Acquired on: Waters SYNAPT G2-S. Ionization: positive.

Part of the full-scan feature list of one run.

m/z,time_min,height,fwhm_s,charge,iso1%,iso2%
759.4351,13.74,2.7e3,39,-,-,-
800.5714,13.74,2.5e3,56,-,-,-
766.5733,13.74,1.7e3,35,-,-,-
760.1010,13.74,1.4e3,26,-,-,-
753.5213,13.80,7.6e3,34,-,-,-
825.5555,13.80,6.9e3,73,-,-,-
829.4972,13.80,6.8e3,30,-,-,-
177.1636,13.80,6.4e3,51,-,-,-
133.1010,13.80,6.2e3,46,-,-,-
741.5149,13.80,6.1e3,13,-,-,-
747.4882,13.80,5.9e3,39,-,-,-
121.1013,13.80,5.5e3,46,-,-,-
109.1011,13.80,4.6e3,72,-,-,-
686.4343,13.80,4.5e3,34,-,-,-
807.4373,13.80,3.7e3,26,-,-,-
665.4540,13.80,3.2e3,30,-,-,-
761.4478,13.80,3.1e3,46,-,-,-
838.5405,13.80,2.5e3,43,-,-,-
808.1777,13.80,2.4e3,39,-,-,-
808.1278,13.80,2.4e3,39,-,-,-
806.9200,13.80,2.3e3,25,-,-,-
807.9770,13.80,1.9e3,39,3,168,-
760.0323,13.80,1.7e3,18,-,-,-
807.5171,13.89,7.3e3,44,-,-,-
808.4990,13.89,7.1e3,34,1,35,-
823.5684,13.89,5.7e3,25,-,-,-
761.4578,13.89,5.2e3,39,-,-,-
807.8193,13.89,5.0e3,21,2,65,-
808.0798,13.89,4.4e3,21,-,-,-
807.0081,13.89,3.9e3,21,-,-,-
807.3329,13.89,3.9e3,26,2,82,-
807.2190,13.89,3.5e3,21,2,72,-
807.9176,13.89,3.4e3,30,3,119,-
807.9884,13.89,2.5e3,30,3,127,-
339.2883,13.95,4.8e3,12,-,-,-
807.9598,13.95,4.2e3,25,2,57,-
808.3644,13.95,3.1e3,43,3,131,-
829.4714,13.95,3.1e3,25,-,-,-
808.1936,13.95,2.9e3,30,2,142,-
702.5044,13.95,2.5e3,21,-,-,-
809.5223,13.95,2.3e3,16,-,-,-
414.3348,13.95,2.3e3,21,-,-,-
808.4291,13.95,2.3e3,30,-,-,-
806.4633,14.01,5.5e3,21,2,74,-
800.4596,14.09,6.8e3,21,-,-,-
344.2601,14.09,3.7e3,16,-,-,-
718.5328,14.09,3.0e3,30,-,-,-
840.5628,14.16,4.2e3,69,-,-,-
807.4594,14.16,4.0e3,21,1,55,-
807.4870,14.16,3.7e3,60,-,-,-
808.2946,14.16,3.6e3,35,-,-,-
808.3963,14.16,2.8e3,35,-,-,-
665.5093,14.16,2.3e3,26,-,-,-
767.5271,14.16,2.2e3,21,-,-,-
594.4103,14.24,6.0e3,18,-,-,-
787.4544,14.24,4.5e3,35,-,-,-
836.5094,14.24,3.2e3,64,-,-,-
828.4996,14.24,3.2e3,90,-,-,-
701.4083,14.24,2.6e3,30,-,-,-
696.5725,14.24,2.3e3,39,-,-,-
643.4659,14.30,5.7e3,21,-,-,-
837.5327,14.30,4.8e3,47,-,-,-
742.4428,14.30,4.3e3,18,-,-,-
822.6004,14.30,3.4e3,81,-,-,-
825.5801,14.30,3.2e3,81,-,-,-
835.5274,14.30,2.8e3,46,-,-,-
563.2950,14.30,1.9e3,46,-,-,-
836.5415,14.39,6.2e3,44,-,-,-
783.4321,14.39,5.8e3,35,1,44,-
799.5417,14.39,5.6e3,30,-,-,-
667.2800,14.39,4.6e3,51,1,33,-
646.4409,14.39,4.0e3,25,-,-,-
824.5852,14.39,3.8e3,30,-,-,-
770.5118,14.39,3.3e3,25,-,-,-
627.2901,14.39,3.3e3,51,-,-,-
425.3238,14.39,2.5e3,60,-,-,-
593.5109,14.39,2.3e3,77,-,-,-
719.5366,14.39,2.0e3,39,-,-,-
572.4143,14.39,1.6e3,30,-,-,-
849.5588,14.45,5.4e3,39,-,-,-
641.2652,14.45,4.7e3,47,-,-,-
684.2015,14.45,3.6e3,25,1,69,-
601.2720,14.45,3.6e3,47,-,-,-
800.5749,14.59,6.1e3,34,1,70,-
848.5700,14.59,5.3e3,55,-,-,-
826.5913,14.59,4.4e3,47,-,-,-
281.0500,14.59,4.3e3,17,-,-,-
635.5219,14.59,2.3e3,56,-,-,-
567.3177,14.59,1.6e3,26,-,-,-
768.5854,14.65,5.5e3,51,-,-,-
813.5525,14.65,3.2e3,35,-,-,-
669.4809,14.65,3.0e3,30,-,-,-
833.5147,14.65,2.5e3,64,-,-,-
617.5105,14.65,2.5e3,82,-,-,-
698.5879,14.65,1.8e3,26,-,-,-
832.6303,14.74,3.2e3,22,-,-,-
831.6336,14.74,2.9e3,46,-,-,-
311.2566,14.74,2.6e3,25,-,-,-
335.0727,14.74,2.5e3,30,-,-,-
606.2984,14.74,1.2e3,21,-,-,-
601.2487,14.80,6.0e3,21,-,-,-
789.6100,14.80,5.5e3,72,-,-,-
809.4497,14.80,5.2e3,35,1,43,-
794.5196,14.80,5.2e3,30,-,-,-
833.5024,14.80,4.7e3,77,1,81,-
311.2364,14.80,4.1e3,30,-,-,-
293.2250,14.80,3.8e3,30,-,-,-
617.2220,14.80,3.3e3,25,-,-,-
620.2888,14.80,2.7e3,30,-,-,-
758.2186,14.80,2.6e3,25,-,-,-
515.3088,14.80,2.0e3,21,-,-,-
816.5782,14.88,7.4e3,30,1,41,-
842.5833,14.88,7.3e3,39,-,-,-
783.4978,14.88,7.0e3,81,-,-,-
750.5024,14.88,6.2e3,21,-,-,-
311.2938,14.88,5.0e3,26,-,-,-
413.2651,14.88,4.5e3,21,-,-,-
769.5896,14.88,2.6e3,37,-,-,-
793.5939,14.88,1.2e3,21,-,-,-
839.5602,14.94,5.5e3,42,-,-,-
787.4605,14.94,4.0e3,42,1,67,-
783.7611,14.94,3.9e3,25,-,-,-
783.4437,14.94,3.7e3,42,-,-,-
783.5254,15.01,7.1e3,34,-,-,-
785.5026,15.01,5.4e3,39,-,-,-
555.2674,15.01,3.1e3,30,-,-,-
579.5316,15.01,3.0e3,81,-,-,-
783.6410,15.01,2.7e3,30,2,105,-
784.1241,15.01,2.5e3,21,-,-,-
456.2152,15.09,5.8e3,21,-,-,-
799.5655,15.09,4.2e3,42,-,-,-
747.5672,15.09,4.1e3,51,-,-,-
783.4756,15.09,3.8e3,47,3,80,-
478.1972,15.09,3.3e3,16,-,-,-
846.5994,15.09,2.9e3,34,1,83,-
551.4995,15.09,2.5e3,52,-,-,-
515.2729,15.09,2.3e3,16,-,-,-
776.4584,15.15,7.2e3,30,1,42,-
743.4663,15.15,4.0e3,52,-,-,-
782.4591,15.15,3.7e3,35,-,-,-
783.2229,15.15,2.9e3,34,-,-,-
803.4780,15.15,2.5e3,37,-,-,-
814.6185,15.15,2.0e3,69,-,-,-
773.5786,15.24,4.3e3,39,-,-,-
841.5789,15.24,3.0e3,60,-,-,-
355.0686,15.24,3.0e3,56,-,-,-
808.4823,15.24,2.8e3,30,-,-,-
825.5712,15.24,2.3e3,60,-,-,-
840.5411,15.30,5.0e3,30,-,-,-
591.3586,15.30,4.8e3,60,-,-,-
784.0378,15.30,4.8e3,30,-,-,-
782.4736,15.30,4.5e3,18,-,-,-
834.5002,15.30,4.3e3,39,-,-,-
547.2406,15.30,3.5e3,30,-,-,-
773.5875,15.30,3.1e3,42,-,-,-
124.0868,15.30,2.2e3,74,-,-,-
841.5582,15.38,6.0e3,21,-,-,-
230.2474,15.38,5.7e3,102,-,-,-
581.2809,15.38,4.9e3,30,-,-,-
781.4905,15.38,4.4e3,26,1,59,-
363.1707,15.38,4.2e3,18,-,-,-
844.5998,15.38,4.1e3,51,-,-,-
763.5108,15.38,3.7e3,47,-,-,-
387.2869,15.38,3.5e3,44,-,-,-
553.2485,15.38,3.2e3,26,-,-,-
785.4493,15.44,7.6e3,25,-,-,-
441.2952,15.44,6.6e3,30,-,-,-
841.4952,15.44,5.6e3,34,-,-,-
550.6251,15.44,3.2e3,21,-,-,-
633.2376,15.51,7.6e3,17,-,-,-
465.2335,15.51,7.4e3,21,-,-,-
806.4993,15.51,6.1e3,39,-,-,-
669.2968,15.51,6.0e3,25,-,-,-
443.2511,15.51,5.8e3,21,-,-,-
840.5770,15.51,5.7e3,21,-,-,-
641.2630,15.51,4.3e3,21,-,-,-
706.5313,15.51,3.7e3,16,-,-,-
429.3188,15.51,3.3e3,17,-,-,-
561.2789,15.51,3.1e3,21,-,-,-
804.4744,15.51,2.7e3,30,-,-,-
784.5028,15.59,7.5e3,21,-,-,-
723.5363,15.59,7.0e3,17,-,-,-
725.5510,15.59,6.6e3,21,-,-,-
721.4732,15.59,6.4e3,21,-,-,-
667.3119,15.59,6.4e3,17,-,-,-
587.2929,15.59,5.9e3,17,-,-,-
562.3241,15.59,5.6e3,21,-,-,-
737.4475,15.59,5.5e3,17,-,-,-
335.0723,15.59,5.3e3,21,-,-,-
464.3838,15.59,4.4e3,17,-,-,-
441.2376,15.59,4.1e3,25,-,-,-
627.2887,15.59,3.5e3,21,-,-,-
271.2398,15.59,2.8e3,17,-,-,-
601.2753,15.59,2.6e3,17,-,-,-
593.2639,15.59,2.4e3,21,-,-,-
104.1067,15.59,2.4e3,17,-,-,-
726.4994,15.59,2.3e3,17,-,-,-
628.5347,15.59,2.1e3,16,-,-,-
240.2321,15.59,2.1e3,16,-,-,-
203.1791,15.59,1.6e3,21,-,-,-
